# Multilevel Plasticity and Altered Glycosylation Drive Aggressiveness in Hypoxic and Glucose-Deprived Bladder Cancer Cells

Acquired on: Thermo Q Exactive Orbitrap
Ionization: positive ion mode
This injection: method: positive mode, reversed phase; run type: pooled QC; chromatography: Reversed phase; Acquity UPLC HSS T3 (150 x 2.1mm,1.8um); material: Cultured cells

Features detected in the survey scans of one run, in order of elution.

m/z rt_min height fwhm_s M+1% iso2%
143.126 16.52 6.0e4 40 - -
141.953 16.55 9.7e4 39 - -
237.935 16.55 6.3e4 17 - -
281.165 16.55 5.2e4 21 - -
111.024 16.57 6.0e4 57 - -
297.925 16.57 5.5e4 8 - -
219.113 16.59 6.2e4 57 - -
132.903 16.59 5.5e4 22 - -
136.084 16.59 4.5e4 9 - -
98.516 16.61 5.5e4 12 - -
132.977 16.61 5.4e4 29 - -
171.102 16.61 4.5e4 6 - -
144.966 16.63 6.1e4 12 - -
136.017 16.65 1.4e5 73 - -
219.031 16.65 5.6e4 25 - -
97.029 16.65 5.5e4 14 - -
247.903 16.68 5.3e4 12 - -
162.055 16.70 6.2e4 17 - -
84.012 16.70 5.8e4 31 - -
250.990 16.70 5.4e4 12 - -
105.034 16.70 5.3e4 50 - -
136.030 16.72 6.8e4 23 - -
203.059 16.72 6.5e4 34 - -
241.068 16.72 4.8e4 12 - -
258.896 16.72 4.2e4 7 - -
139.020 16.74 7.4e4 30 - -
127.021 16.74 5.8e4 44 - -
221.190 16.74 4.9e4 25 - -
247.205 16.74 4.7e4 27 - -
173.980 16.76 5.0e4 23 - -
162.099 16.78 6.5e4 96 - -
120.028 16.78 5.5e4 10 - -
160.969 16.78 5.4e4 17 - -
294.863 16.78 5.0e4 20 - -
131.007 16.81 7.1e4 10 - -
161.012 16.83 6.1e4 85 - -
131.011 16.83 5.1e4 10 - -
99.014 16.85 2.6e5 17 - -
277.898 16.85 5.0e4 13 - -
113.932 16.87 1.7e5 79 - -
135.979 16.87 1.5e5 70 - -
90.009 16.87 1.2e5 10 - -
141.914 16.87 9.0e4 124 - -
143.959 16.87 5.4e4 21 - -
79.055 16.87 4.2e4 18 - -
113.960 16.89 1.4e5 17 - -
126.972 16.89 5.4e4 25 - -
98.516 16.91 6.3e4 14 - -
116.964 16.91 4.8e4 29 - -
528.498 16.91 4.5e4 16 - -
141.964 16.94 1.6e5 38 - -
257.071 16.94 5.0e4 14 - -
88.113 16.94 4.6e4 17 - -
512.475 16.96 7.1e4 16 - -
113.951 16.98 1.2e5 38 - -
150.091 16.98 5.0e4 21 - -
136.016 17.00 1.8e5 46 - -
113.960 17.00 1.6e5 43 - -
141.953 17.00 1.1e5 36 - -
132.976 17.00 5.9e4 57 - -
102.022 17.00 5.4e4 31 - -
139.020 17.02 6.9e4 14 - -
136.083 17.02 5.4e4 14 - -
97.102 17.02 5.3e4 39 - -
164.126 17.02 4.8e4 10 - -
195.138 17.02 4.8e4 12 - -
115.979 17.02 4.8e4 21 - -
97.029 17.02 4.6e4 22 - -
120.028 17.05 5.8e4 18 - -
74.069 17.07 4.7e4 33 - -
107.071 17.09 5.4e4 33 - -
204.045 17.09 5.2e4 9 - -
132.081 17.09 4.8e4 18 - -
90.009 17.11 1.5e5 5 - -
146.039 17.11 5.1e4 10 - -
176.032 17.13 6.0e4 60 - -
128.989 17.13 5.1e4 12 - -
214.090 17.13 4.4e4 13 - -
179.118 17.15 6.4e4 40 - -
119.040 17.15 5.1e4 10 - -
115.968 17.18 5.9e4 23 - -
351.839 17.18 5.3e4 17 - -
111.024 17.18 5.1e4 26 - -
138.028 17.20 5.9e4 61 - -
162.055 17.20 5.6e4 10 - -
120.028 17.20 5.3e4 14 - -
219.019 17.20 4.5e4 10 - -
139.020 17.22 6.4e4 9 - -
98.516 17.22 6.2e4 29 - -
83.061 17.22 4.7e4 20 - -
160.969 17.22 4.6e4 21 - -
113.960 17.24 1.3e5 20 - -
132.965 17.24 4.4e4 16 - -
241.068 17.26 5.2e4 22 - -
130.159 17.26 4.6e4 17 - -
136.084 17.28 4.7e4 8 - -
183.138 17.28 4.5e4 9 - -
159.117 17.31 6.9e4 83 - -
102.536 17.31 6.5e4 10 - -
120.028 17.31 5.8e4 20 - -
404.816 17.31 4.9e4 9 - -
123.055 17.31 4.6e4 12 - -
128.956 17.31 4.2e4 9 - -
131.011 17.31 3.9e4 9 - -
113.977 17.33 7.7e4 39 - -
165.983 17.33 5.1e4 30 - -
88.113 17.33 4.5e4 12 - -
143.143 17.33 4.5e4 21 - -
139.019 17.35 7.4e4 30 - -
179.072 17.35 4.6e4 9 - -
172.169 17.37 4.9e4 30 - -
175.112 17.39 6.0e4 9 - -
141.953 17.41 9.3e4 25 - -
182.992 17.44 5.0e4 16 - -
512.475 17.46 7.0e4 16 - -
277.898 17.46 5.3e4 17 - -
209.154 17.48 4.6e4 9 - -
211.169 17.48 4.3e4 14 - -
137.964 17.50 5.6e4 26 - -
133.008 17.50 4.5e4 10 - -
249.939 17.52 4.8e4 8 - -
74.069 17.52 4.7e4 24 - -
97.029 17.52 4.2e4 13 - -
99.014 17.55 2.7e5 5 - -
136.064 17.55 1.5e5 54 - -
113.970 17.55 6.0e4 17 - -
164.115 17.57 5.1e4 22 - -
119.050 17.57 5.1e4 31 - -
126.972 17.57 4.8e4 17 - -
179.143 17.57 4.3e4 10 - -
120.028 17.59 5.5e4 12 - -
121.008 17.59 4.5e4 7 - -
144.966 17.61 4.4e4 12 - -
113.931 17.63 1.5e5 24 - -
135.979 17.63 1.4e5 24 - -
171.102 17.65 5.9e4 35 - -
172.112 17.65 5.5e4 7 - -
138.091 17.68 4.2e4 9 - -
179.118 17.72 4.9e4 5 - -
103.956 17.72 4.6e4 8 - -
129.000 17.74 6.0e4 48 - -
132.971 17.74 4.5e4 13 - -
325.920 17.78 4.9e4 25 - -
138.028 17.83 5.7e4 27 - -
292.060 17.85 6.1e4 72 - -
137.964 17.85 4.8e4 8 - -
115.979 17.85 4.6e4 16 - -
139.021 17.87 7.0e4 34 - -
